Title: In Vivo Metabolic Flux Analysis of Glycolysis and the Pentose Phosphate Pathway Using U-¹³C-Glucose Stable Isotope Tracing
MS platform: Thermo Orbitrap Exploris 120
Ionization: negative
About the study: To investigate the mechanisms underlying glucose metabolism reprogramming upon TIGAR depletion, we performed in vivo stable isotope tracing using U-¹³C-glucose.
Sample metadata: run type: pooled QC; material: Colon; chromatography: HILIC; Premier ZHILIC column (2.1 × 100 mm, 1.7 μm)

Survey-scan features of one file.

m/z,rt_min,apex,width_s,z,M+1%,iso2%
112.986,8.61,1.1e5,2,-,-,-
119.017,8.61,8.9e4,2,-,-,-
84.951,8.61,8.4e4,3,-,-,-
136.026,8.61,7.4e4,10,-,-,-
134.011,8.61,5.2e4,7,-,-,-
122.035,8.61,3.0e4,9,-,-,-
136.892,8.62,2.6e5,7,-,-,-
118.918,8.62,7.8e4,3,-,-,-
84.991,8.62,1.2e5,2,-,-,-
112.999,8.62,5.4e4,5,-,-,-
73.029,8.63,2.1e5,3,-,-,-
126.905,8.63,1.1e5,4,-,-,-
118.927,8.64,2.5e5,2,-,-,-
94.981,8.64,1.1e5,3,-,-,-
84.951,8.64,8.2e4,2,-,-,-
87.003,8.64,7.2e4,3,-,-,-
132.900,8.64,4.9e4,18,-,-,-
99.926,8.65,1.6e5,3,-,-,-
85.004,8.65,1.4e5,3,-,-,-
118.918,8.65,8.0e4,7,-,-,-
96.009,8.65,4.4e4,9,1,7,-
130.087,8.66,5.1e4,15,-,-,-
104.013,8.67,8.6e4,9,-,-,-
76.970,8.67,5.3e4,4,-,-,-
85.029,8.67,4.6e4,18,-,-,-
114.949,8.67,4.0e4,5,-,-,-
118.927,8.68,2.5e5,6,-,-,-
73.029,8.68,2.2e5,7,-,-,-
118.016,8.68,1.2e5,5,-,-,-
145.027,8.68,1.2e5,11,-,-,-
112.999,8.68,5.5e4,10,-,-,-
134.047,8.68,2.0e5,4,-,-,-
80.002,8.68,1.6e5,12,-,-,-
121.016,8.68,1.5e5,9,-,-,-
87.003,8.68,6.4e4,4,-,-,-
74.025,8.68,5.2e4,5,-,-,-
111.020,8.68,4.7e4,38,-,-,-
99.926,8.69,1.6e5,2,-,-,-
84.991,8.69,1.4e5,6,-,-,-
112.986,8.69,1.2e5,3,-,-,-
101.061,8.69,1.1e5,12,-,-,-
82.028,8.69,3.6e4,14,-,-,-
134.011,8.70,5.2e4,5,-,-,-
85.004,8.71,1.5e5,3,-,-,-
79.018,8.71,4.9e4,17,-,-,-
134.047,8.71,2.0e5,4,-,-,-
119.017,8.71,9.5e4,6,-,-,-
92.013,8.72,5.7e4,23,-,-,-
84.951,8.73,9.8e4,2,-,-,-
96.009,8.73,4.5e4,6,-,-,-
136.892,8.74,2.9e5,5,-,-,-
87.003,8.74,7.1e4,4,-,-,-
120.020,8.74,4.7e4,32,1,7,-
82.954,8.74,2.8e5,4,-,-,-
100.946,8.74,1.4e5,37,-,-,-
101.061,8.74,1.2e5,4,-,-,-
112.015,8.74,7.9e4,2,1,6,-
134.011,8.74,5.6e4,9,-,-,-
99.926,8.75,1.7e5,3,-,-,-
126.905,8.75,1.1e5,5,-,-,-
122.035,8.75,2.7e4,5,-,-,-
136.026,8.76,6.9e4,10,-,-,-
134.047,8.77,2.0e5,8,-,-,-
94.981,8.77,1.3e5,3,-,-,-
124.007,8.77,7.4e4,21,-,-,-
82.954,8.78,2.9e5,7,-,-,-
84.951,8.78,9.7e4,13,-,-,-
121.016,8.79,1.5e5,9,-,-,-
104.013,8.79,7.7e4,4,-,-,-
108.032,8.79,5.8e4,31,-,-,-
73.029,8.80,2.1e5,2,-,-,-
132.900,8.80,5.4e4,5,-,-,-
94.981,8.81,1.5e5,3,-,-,-
85.004,8.81,1.4e5,5,-,-,-
118.016,8.82,1.1e5,2,-,-,-
124.007,8.82,7.4e4,4,-,-,-
99.926,8.83,1.7e5,6,-,-,-
114.949,8.83,4.4e4,6,-,-,-
145.027,8.83,1.1e5,4,-,-,-
122.035,8.83,3.1e4,3,-,-,-
101.061,8.84,1.2e5,7,-,-,-
84.991,8.84,1.2e5,6,-,-,-
118.927,8.85,2.6e5,9,-,-,-
104.013,8.85,8.2e4,3,-,-,-
136.892,8.86,3.2e5,4,-,-,-
85.029,8.86,5.4e4,9,-,-,-
79.018,8.86,4.2e4,4,-,-,-
119.017,8.86,1.1e5,9,-,-,-
117.021,8.86,1.1e5,3,-,-,-
74.025,8.86,4.6e4,5,-,-,-
132.900,8.87,5.7e4,5,-,-,-
114.949,8.87,4.6e4,3,-,-,-
143.108,8.87,4.2e4,115,-,-,-
116.916,8.87,2.5e4,2,-,-,-
99.926,8.88,1.7e5,4,-,-,-
85.004,8.88,1.6e5,5,-,-,-
126.905,8.88,1.1e5,4,-,-,-
118.933,8.88,7.8e4,104,-,-,-
96.009,8.88,4.4e4,3,-,-,-
73.029,8.89,2.2e5,5,-,-,-
92.013,8.89,5.6e4,2,-,-,-
112.999,8.89,5.6e4,4,-,-,-
126.905,8.91,1.0e5,1,-,-,-
122.035,8.91,3.1e4,4,-,-,-
118.927,8.92,2.6e5,5,-,-,-
87.003,8.92,7.9e4,3,-,-,-
98.025,8.92,6.6e4,10,-,-,-
114.949,8.92,4.9e4,3,-,-,-
126.905,8.93,1.1e5,3,-,-,-
130.087,8.93,4.5e4,15,-,-,-
122.035,8.93,3.0e4,5,-,-,-
136.026,8.94,7.2e4,14,-,-,-
87.003,8.95,7.8e4,6,-,-,-
85.029,8.95,5.7e4,3,-,-,-
89.024,8.96,2.5e5,3,-,-,-
99.926,8.96,1.8e5,3,-,-,-
96.020,8.96,1.6e5,2,-,-,-
144.032,8.97,8.7e4,30,-,-,-
88.040,8.97,7.9e4,16,-,-,-
118.918,8.97,6.4e4,5,-,-,-
85.029,8.98,6.3e4,3,-,-,-
114.949,8.98,4.8e4,4,-,-,-
84.991,8.99,1.4e5,5,-,-,-
134.011,8.99,6.1e4,10,-,-,-
96.009,8.99,4.8e4,7,-,-,-
79.018,8.99,4.8e4,9,-,-,-
158.939,9.01,3.3e5,79,-,-,-
135.895,9.01,1.4e5,29,-,-,-
118.016,9.01,1.2e5,12,-,-,-
98.025,9.01,5.8e4,2,-,-,-
122.035,9.01,2.9e4,2,-,-,-
73.029,9.02,2.3e5,7,-,-,-
145.027,9.02,1.2e5,4,-,-,-
99.926,9.03,1.7e5,4,-,-,-
92.013,9.03,5.7e4,10,-,-,-
114.949,9.03,5.2e4,3,-,-,-
89.024,9.04,2.4e5,3,-,-,-
134.047,9.04,1.7e5,3,-,-,-
96.020,9.04,1.7e5,3,-,-,-
119.017,9.04,1.2e5,3,-,-,-
126.905,9.04,1.0e5,3,-,-,-
104.013,9.04,8.6e4,5,-,-,-
136.026,9.04,8.0e4,17,1,4,-
85.029,9.04,5.6e4,3,-,-,-
116.915,9.04,3.8e4,2,-,-,-
74.025,9.04,3.8e4,6,-,-,-
139.985,9.04,3.3e4,55,-,-,-
90.010,9.04,3.2e4,4,-,-,-
98.949,9.04,3.2e5,10,-,-,-
79.018,9.04,4.7e4,8,-,-,-
118.016,9.05,1.2e5,10,-,-,-
100.946,9.05,9.8e4,6,-,-,-
84.951,9.05,7.4e4,6,-,-,-
98.025,9.05,5.8e4,4,-,-,-
99.926,9.06,1.8e5,2,-,-,-
119.017,9.06,1.3e5,5,-,-,-
112.015,9.06,8.2e4,4,-,-,-
118.918,9.06,5.6e4,3,-,-,-
120.034,9.06,2.9e4,7,-,-,-
135.895,9.07,1.4e5,5,1,7,-
117.021,9.07,1.1e5,4,-,-,-
87.004,9.07,6.6e4,3,-,-,-
112.999,9.07,5.5e4,5,-,-,-
115.921,9.07,4.6e4,70,-,-,-
118.927,9.07,2.8e5,7,-,-,-
101.061,9.07,1.3e5,5,-,-,-
122.035,9.07,2.9e4,4,-,-,-
109.016,9.10,8.9e4,2,-,-,-
104.013,9.10,8.7e4,4,-,-,-
98.025,9.10,6.8e4,7,-,-,-
85.029,9.10,6.0e4,2,-,-,-
143.108,9.10,5.2e4,16,-,-,-
76.970,9.10,1.3e5,21,-,-,-
118.918,9.10,4.6e4,12,-,-,-
85.004,9.11,1.7e5,12,-,-,-
101.061,9.12,1.4e5,4,-,-,-
109.016,9.12,9.5e4,6,-,-,-
114.949,9.12,5.2e4,2,-,-,-
122.035,9.12,3.1e4,4,-,-,-
99.926,9.13,1.7e5,4,-,-,-
96.009,9.13,4.8e4,5,1,7,-
84.991,9.14,1.3e5,4,-,-,-
119.017,9.14,1.3e5,4,-,-,-
116.923,9.14,7.4e4,13,-,-,-
80.002,9.15,1.7e5,23,-,-,-
100.946,9.15,8.2e4,4,-,-,-
112.015,9.15,8.0e4,4,-,-,-
121.016,9.16,1.6e5,17,-,-,-
144.032,9.16,8.9e4,7,-,-,-
117.021,9.16,1.1e5,4,-,-,-
84.951,9.16,5.4e4,16,-,-,-
114.949,9.16,5.3e4,6,-,-,-
85.004,9.17,1.3e5,3,-,-,-
85.029,9.17,6.4e4,6,-,-,-
74.025,9.17,4.2e4,12,-,-,-
116.933,9.18,1.1e5,47,-,-,-
100.946,9.18,8.2e4,3,-,-,-
104.013,9.19,8.7e4,4,-,-,-
118.933,9.19,8.6e4,36,-,-,-
116.943,9.19,2.7e4,3,-,-,-
118.927,9.19,2.9e5,5,-,-,-
134.047,9.19,2.0e5,10,-,-,-
99.926,9.19,1.8e5,3,-,-,-
124.007,9.19,7.0e4,9,-,-,-
116.936,9.19,4.0e4,33,-,-,-
98.949,9.20,2.5e5,4,-,-,-
73.029,9.20,2.5e5,11,-,-,-
116.915,9.20,3.4e4,3,-,-,-
87.003,9.21,7.9e4,8,-,-,-
88.040,9.21,7.3e4,8,-,-,-
100.946,9.21,8.1e4,2,-,-,-
121.016,9.22,1.6e5,3,-,-,-
84.991,9.22,1.4e5,3,-,-,-
85.029,9.22,6.3e4,2,-,-,-
98.025,9.22,5.9e4,3,-,-,-
120.034,9.23,2.9e4,6,-,-,-
119.017,9.24,1.3e5,5,-,-,-
109.016,9.24,9.2e4,3,-,-,-
96.009,9.24,4.9e4,7,-,-,-
122.035,9.24,3.0e4,8,-,-,-
104.013,9.24,9.1e4,6,-,-,-
100.946,9.24,7.7e4,2,-,-,-
132.900,9.24,7.6e4,19,-,-,-
143.108,9.24,4.9e4,9,-,-,-
79.018,9.24,4.7e4,5,-,-,-
156.945,9.24,3.6e4,79,-,-,-
98.025,9.25,6.3e4,6,-,-,-
112.999,9.25,6.0e4,6,-,-,-
100.934,9.25,4.6e4,77,-,-,-
98.949,9.27,2.3e5,4,-,-,-
101.061,9.27,1.4e5,9,-,-,-
130.087,9.27,4.2e4,8,1,8,-
73.029,9.27,2.5e5,5,-,-,-
119.017,9.27,1.3e5,9,-,-,-
99.926,9.28,1.8e5,2,-,-,-
156.921,9.28,4.0e4,46,-,-,-
118.016,9.30,1.2e5,15,-,-,-
109.016,9.30,9.8e4,5,-,-,-
96.009,9.30,4.9e4,6,-,-,-
130.087,9.30,4.4e4,13,-,-,-
135.895,9.30,1.4e5,3,-,-,-
108.032,9.30,6.1e4,20,-,-,-
134.011,9.30,5.8e4,12,-,-,-
79.018,9.30,5.3e4,4,-,-,-
90.010,9.30,3.6e4,21,-,-,-
84.991,9.31,1.4e5,4,-,-,-
120.034,9.31,2.9e4,4,-,-,-
94.981,9.33,2.6e5,40,-,-,-
135.971,9.33,4.0e4,142,-,-,-
115.076,9.33,3.0e4,38,-,-,-
135.895,9.33,1.5e5,8,1,10,-
112.999,9.33,5.4e4,5,-,-,-
122.035,9.33,3.1e4,7,-,-,-
76.970,9.34,1.2e5,4,-,-,-
79.018,9.34,4.7e4,1,-,-,-
112.986,9.35,1.8e5,48,-,-,-
121.016,9.35,1.6e5,7,-,-,-
119.017,9.35,1.2e5,2,-,-,-
92.013,9.35,6.1e4,6,-,-,-
98.025,9.35,6.0e4,4,-,-,-
138.020,9.35,4.6e4,117,-,-,-
85.004,9.36,2.3e5,8,-,-,-
116.942,9.36,3.4e4,2,-,-,-
84.991,9.36,1.3e5,5,-,-,-
144.032,9.36,8.9e4,8,-,-,-
112.015,9.36,8.0e4,4,-,-,-
119.024,9.37,8.5e4,23,-,-,-
137.892,9.37,5.2e4,67,-,-,-
76.970,9.38,1.3e5,2,-,-,-
80.002,9.39,1.5e5,3,-,-,-
107.024,9.39,4.3e4,110,-,-,-
146.966,9.39,3.2e4,37,-,-,-
143.108,9.40,4.9e4,6,-,-,-
76.970,9.41,1.3e5,4,-,-,-
79.018,9.42,4.8e4,9,-,-,-
118.927,9.42,2.8e5,3,-,-,-
73.029,9.42,2.6e5,10,-,-,-
117.021,9.42,9.5e4,3,-,-,-
124.007,9.42,6.4e4,2,-,-,-
154.947,9.42,2.9e4,69,-,-,-
151.040,9.43,8.2e4,59,-,-,-
85.029,9.43,6.5e4,3,-,-,-
98.025,9.43,6.0e4,4,-,-,-
96.009,9.43,4.5e4,4,-,-,-
92.025,9.43,4.2e4,31,-,-,-
92.013,9.44,5.7e4,4,-,-,-
98.949,9.45,2.1e5,5,-,-,-
101.061,9.45,1.4e5,3,-,-,-
88.040,9.45,7.7e4,4,-,-,-
100.946,9.45,7.5e4,4,-,-,-
118.927,9.45,2.9e5,4,-,-,-
109.016,9.45,9.5e4,19,-,-,-
136.026,9.45,7.4e4,8,-,-,-
132.900,9.45,6.6e4,4,-,-,-
111.020,9.45,4.4e4,14,-,-,-
73.029,9.46,2.6e5,2,-,-,-
143.108,9.46,5.3e4,5,-,-,-
74.025,9.46,4.0e4,5,-,-,-
84.991,9.47,1.4e5,3,-,-,-
101.061,9.47,1.4e5,3,-,-,-
124.007,9.47,6.0e4,4,-,-,-
120.020,9.47,5.5e4,23,-,-,-
123.019,9.47,5.1e4,142,-,-,-
90.010,9.47,3.4e4,4,-,-,-
122.035,9.47,3.0e4,4,-,-,-
134.047,9.47,2.1e5,11,-,-,-
119.017,9.47,1.3e5,4,-,-,-
73.029,9.48,2.6e5,2,-,-,-
96.009,9.48,4.4e4,4,-,-,-
87.045,9.48,2.8e4,80,-,-,-
80.002,9.49,1.9e5,7,-,-,-
126.905,9.49,1.3e5,28,-,-,-
104.013,9.49,9.7e4,4,-,-,-
87.003,9.49,8.0e4,4,-,-,-
98.025,9.49,6.2e4,2,-,-,-
114.949,9.49,5.5e4,2,-,-,-
106.029,9.49,3.9e4,62,-,-,-
122.035,9.49,3.5e4,4,-,-,-
96.020,9.50,2.2e5,31,-,-,-
84.991,9.50,1.6e5,6,-,-,-
144.032,9.50,9.4e4,5,-,-,-
112.015,9.50,8.9e4,8,-,-,-
92.013,9.50,6.6e4,2,1,10,-
112.999,9.50,5.7e4,3,-,-,-
82.028,9.50,4.4e4,7,-,-,-
134.011,9.51,6.8e4,8,-,-,-
144.031,9.53,6.9e4,1,-,-,-
104.013,9.54,7.1e4,2,-,-,-
92.013,9.54,4.5e4,3,-,-,-
104.013,9.55,6.9e4,2,-,-,-
107.024,9.55,3.0e4,2,-,-,-
96.020,9.56,1.4e5,2,-,-,-
80.002,9.56,1.4e5,2,-,-,-
119.024,9.56,6.7e4,1,1,15,-
92.013,9.56,4.5e4,2,-,-,-
79.018,9.56,4.1e4,1,-,-,-
122.034,9.56,2.7e4,17,-,-,-
144.031,9.57,6.9e4,3,-,-,-
82.028,9.57,2.8e4,2,-,-,-
112.999,9.57,4.4e4,4,-,-,-
107.024,9.57,3.1e4,1,-,-,-
90.010,9.59,2.7e4,2,-,-,-
134.011,9.60,4.3e4,1,-,-,-
96.020,9.60,1.4e5,2,-,-,-
144.031,9.60,7.3e4,1,-,-,-
92.013,9.60,4.6e4,3,-,-,-
82.028,9.60,3.1e4,2,-,-,-
120.021,9.61,3.7e4,9,-,-,-
119.024,9.61,6.9e4,6,1,13,-
112.015,9.61,6.5e4,8,-,-,-
121.035,9.61,5.1e4,2,-,-,-
108.031,9.61,4.7e4,8,-,-,-
112.999,9.61,4.4e4,2,-,-,-
123.019,9.61,4.0e4,2,-,-,-
107.024,9.61,3.2e4,3,-,-,-
106.028,9.61,3.1e4,7,-,-,-
90.010,9.61,2.8e4,3,-,-,-
79.018,9.62,3.9e4,5,-,-,-
112.015,9.63,5.0e4,2,-,-,-
80.002,9.65,1.4e5,2,-,-,-
106.028,9.65,2.8e4,6,1,6,-
123.019,9.66,4.0e4,3,-,-,-
123.018,9.68,3.9e4,1,-,-,-
96.020,9.68,1.4e5,1,-,-,-
92.013,9.70,4.6e4,2,-,-,-
107.024,9.70,3.2e4,4,-,-,-
80.002,9.71,1.4e5,3,-,-,-
109.016,9.71,7.4e4,3,-,-,-
79.018,9.71,3.8e4,4,-,-,-
82.028,9.71,3.2e4,9,-,-,-
104.013,9.72,7.5e4,3,-,-,-
90.010,9.72,2.7e4,4,-,-,-
92.013,9.74,4.7e4,3,-,-,-
123.019,9.74,3.8e4,2,-,-,-
90.010,9.74,2.7e4,4,-,-,-
112.999,9.75,4.3e4,4,-,-,-
120.021,9.75,3.6e4,10,-,-,-
119.024,9.75,7.1e4,7,1,17,-
106.028,9.75,2.8e4,2,-,-,-
92.013,9.75,4.5e4,2,-,-,-
104.013,9.77,7.4e4,4,-,-,-
112.015,9.77,6.0e4,4,-,-,-
96.020,9.77,1.4e5,2,-,-,-
144.032,9.77,7.0e4,2,-,-,-
112.999,9.79,4.0e4,4,-,-,-
80.002,9.80,1.4e5,4,-,-,-
96.020,9.80,1.4e5,5,-,-,-
109.016,9.80,7.3e4,3,-,-,-
104.013,9.80,7.2e4,1,-,-,-
123.019,9.80,3.9e4,3,-,-,-
79.018,9.80,3.7e4,4,-,-,-
112.015,9.81,6.1e4,9,-,-,-
121.035,9.81,5.2e4,15,-,-,-
108.032,9.81,4.5e4,4,-,-,-
104.013,9.82,6.7e4,2,-,-,-
144.032,9.83,6.9e4,3,-,-,-
106.028,9.83,2.8e4,7,-,-,-
104.013,9.84,7.3e4,3,-,-,-
92.013,9.84,4.5e4,2,1,10,-
79.018,9.84,3.8e4,4,-,-,-
